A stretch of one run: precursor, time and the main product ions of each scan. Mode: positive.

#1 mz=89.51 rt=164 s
Ion m/z | INTENSITY
87.0046 | 100
87.5057 | 2

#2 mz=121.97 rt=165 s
Ion m/z | INTENSITY
80.9456 | 96
98.9560 | 23
116.9663 | 100
121.9663 | 3

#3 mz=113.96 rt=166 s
Ion m/z | INTENSITY
90.9482 | 100
91.0578 | 7
96.0811 | 5
97.0652 | 3
108.9586 | 6
113.9639 | 56

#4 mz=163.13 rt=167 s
Ion m/z | INTENSITY
80.9455 | 18
89.0602 | 11
98.9558 | 5
101.0964 | 3
107.0705 | 3
116.9663 | 19
117.0700 | 4
139.9821 | 100

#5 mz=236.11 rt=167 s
Ion m/z | INTENSITY
86.0968 | 2
95.0858 | 2
117.0550 | 4
120.0815 | 2
159.0651 | 100
177.1386 | 75
194.1647 | 18
218.1986 | 4

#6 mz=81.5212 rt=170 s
Ion m/z | INTENSITY
81.0175 | 100
81.0705 | 84

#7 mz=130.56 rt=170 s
Ion m/z | INTENSITY
84.0449 | 10
87.0046 | 100
88.9530 | 6
89.9404 | 33
90.9483 | 8
96.0097 | 6
97.0080 | 2
100.9912 | 6
107.9508 | 27
113.9639 | 62
119.0018 | 6
125.9610 | 13

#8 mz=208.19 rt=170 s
Ion m/z | INTENSITY
81.8935 | 2
94.0651 | 3
106.0660 | 3
108.0446 | 3
134.0965 | 97
144.0803 | 3
162.0913 | 100
180.1017 | 11
184.9683 | 3
190.0867 | 3

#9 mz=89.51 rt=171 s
Ion m/z | INTENSITY
87.0046 | 100

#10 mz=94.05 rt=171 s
Ion m/z | INTENSITY
80.0350 | 18
82.0144 | 100
88.0788 | 4
89.9172 | 4

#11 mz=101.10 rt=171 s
Ion m/z | INTENSITY
83.0497 | 100
83.0859 | 3
84.0894 | 2
89.0024 | 4
90.0011 | 3
99.0064 | 4

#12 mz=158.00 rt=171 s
Ion m/z | INTENSITY
97.0080 | 30
102.0916 | 25
106.9923 | 100
111.9683 | 3
125.0026 | 97
158.0025 | 3

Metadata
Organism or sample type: Streptomyces albus
Acquired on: Q Exactive
Study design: Streptomyces albus ATCC 21838 was grown on ISP2 agar and extracted with butanol and methanol to profile its metabolites.
Preparation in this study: Grown on ISP2 agar for 6 days; extracted with butanol or methanol; analysed on a Q Exactive.
Time: 6 days
Medium: ISP2 agar
Extract: methanol
Strain: ATCC 21838
Study: Streptomyces albus ATCC 21838
MassIVE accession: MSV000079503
